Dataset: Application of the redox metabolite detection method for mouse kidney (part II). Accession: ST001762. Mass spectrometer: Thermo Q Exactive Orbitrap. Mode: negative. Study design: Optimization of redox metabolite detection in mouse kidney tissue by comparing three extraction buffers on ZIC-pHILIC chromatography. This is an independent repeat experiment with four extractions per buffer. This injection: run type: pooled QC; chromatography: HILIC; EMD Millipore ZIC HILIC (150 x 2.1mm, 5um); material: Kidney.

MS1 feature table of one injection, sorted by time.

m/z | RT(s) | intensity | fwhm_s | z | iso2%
261.948 | 642 | 1.1e5 | 13 | 1 | -
285.019 | 642 | 1.1e5 | 23 | - | -
336.062 | 642 | 9.7e4 | 10 | - | -
434.864 | 642 | 9.1e4 | 11 | - | -
261.038 | 642 | 8.3e4 | 15 | - | -
365.037 | 642 | 7.0e4 | 17 | - | -
223.134 | 642 | 7.0e4 | 6 | - | -
424.055 | 642 | 6.8e4 | 7 | - | -
174.017 | 642 | 6.4e4 | 26 | - | -
250.153 | 642 | 6.1e4 | 11 | - | -
456.846 | 642 | 5.9e4 | 8 | - | -
168.991 | 642 | 5.9e4 | 13 | - | -
98.974 | 642 | 5.8e4 | 11 | - | -
362.996 | 642 | 5.8e4 | 22 | - | -
371.066 | 642 | 5.6e4 | 26 | - | -
280.013 | 642 | 5.3e4 | 8 | - | -
330.870 | 642 | 4.9e4 | 11 | - | -
629.137 | 644 | 3.7e5 | 12 | 1 | 4
394.965 | 644 | 3.0e5 | 4 | 1 | -
409.044 | 644 | 6.3e4 | 10 | - | -
216.928 | 645 | 4.5e5 | 17 | - | -
75.009 | 645 | 4.4e5 | 35 | - | -
328.937 | 645 | 1.4e5 | 17 | - | -
442.052 | 645 | 8.3e4 | 15 | 2 | -
236.903 | 645 | 8.0e4 | 10 | - | -
274.141 | 645 | 7.3e4 | 17 | - | -
307.941 | 645 | 7.2e4 | 14 | - | -
292.923 | 645 | 6.6e4 | 13 | - | -
358.869 | 645 | 6.4e4 | 11 | - | -
342.058 | 645 | 6.2e4 | 11 | - | -
157.051 | 645 | 6.2e4 | 62 | - | -
454.839 | 645 | 6.1e4 | 9 | - | -
278.036 | 645 | 5.8e4 | 15 | - | -
125.061 | 645 | 4.9e4 | 20 | - | -
151.040 | 647 | 2.7e5 | 270 | - | -
217.119 | 647 | 1.9e5 | 13 | - | -
425.039 | 647 | 1.3e5 | 13 | - | -
221.060 | 647 | 8.9e4 | 12 | - | -
406.031 | 647 | 7.4e4 | 16 | - | -
440.956 | 647 | 6.4e4 | 7 | - | -
228.984 | 647 | 6.3e4 | 21 | - | -
106.996 | 647 | 6.3e4 | 11 | - | -
278.981 | 647 | 6.2e4 | 9 | - | -
356.862 | 647 | 6.1e4 | 11 | - | -
364.930 | 647 | 5.3e4 | 15 | - | -
227.129 | 647 | 4.9e4 | 7 | - | -
484.880 | 647 | 4.7e4 | 11 | - | -
247.130 | 647 | 4.6e4 | 7 | - | -
288.120 | 648 | 4.8e5 | 13 | 1 | -
446.933 | 649 | 1.2e5 | 14 | - | -
503.162 | 649 | 1.2e5 | 13 | 1 | -
418.974 | 649 | 9.9e4 | 13 | - | -
360.123 | 649 | 8.8e4 | 15 | - | -
72.993 | 649 | 8.6e4 | 30 | - | -
370.937 | 649 | 7.5e4 | 18 | - | -
141.019 | 649 | 6.8e4 | 22 | - | -
314.980 | 649 | 6.7e4 | 19 | - | -
390.955 | 649 | 5.6e4 | 15 | - | -
134.988 | 649 | 5.4e4 | 17 | - | -
396.992 | 649 | 5.4e4 | 11 | - | -
364.039 | 649 | 5.1e4 | 7 | - | -
235.121 | 649 | 4.9e4 | 7 | - | -
559.179 | 650 | 6.0e4 | 11 | - | -
299.015 | 651 | 5.3e5 | 21 | 1 | -
135.024 | 651 | 4.2e5 | 9 | - | -
283.030 | 651 | 3.8e5 | 23 | 1 | -
407.028 | 651 | 2.5e5 | 17 | - | -
263.038 | 651 | 2.0e5 | 19 | - | -
320.997 | 651 | 1.5e5 | 22 | - | -
346.948 | 651 | 1.5e5 | 13 | - | -
303.131 | 651 | 1.2e5 | 9 | - | -
185.155 | 651 | 1.1e5 | 63 | - | -
326.961 | 651 | 1.1e5 | 6 | - | -
169.087 | 651 | 9.3e4 | 39 | - | -
535.036 | 651 | 8.8e4 | 11 | - | -
364.920 | 651 | 7.5e4 | 9 | - | -
317.183 | 651 | 6.7e4 | 15 | - | -
249.170 | 651 | 6.2e4 | 7 | - | -
565.012 | 651 | 4.8e4 | 7 | - | -
391.033 | 651 | 4.7e4 | 11 | - | -
415.037 | 652 | 4.7e5 | 12 | 1 | 2
394.068 | 652 | 3.7e5 | 13 | - | -
409.100 | 652 | 5.3e4 | 17 | - | -
201.038 | 653 | 5.3e5 | 17 | - | -
306.940 | 653 | 4.9e5 | 14 | - | -
289.033 | 653 | 4.9e5 | 14 | 1 | -
326.974 | 653 | 4.7e5 | 16 | 1 | -
161.046 | 653 | 4.3e5 | 22 | - | -
348.956 | 653 | 3.7e5 | 14 | - | -
157.012 | 653 | 3.5e5 | 22 | - | -
255.075 | 653 | 2.9e5 | 15 | 1 | -
367.106 | 653 | 2.5e5 | 19 | 1 | -
437.019 | 653 | 2.2e5 | 12 | 1 | -
235.014 | 653 | 2.0e5 | 17 | - | -
241.030 | 653 | 1.9e5 | 19 | - | -
309.992 | 653 | 1.3e5 | 17 | - | -
459.000 | 653 | 1.2e5 | 11 | - | -
560.141 | 653 | 1.1e5 | 13 | 1 | -
282.033 | 653 | 1.0e5 | 18 | - | -
456.993 | 653 | 1.0e5 | 10 | - | -
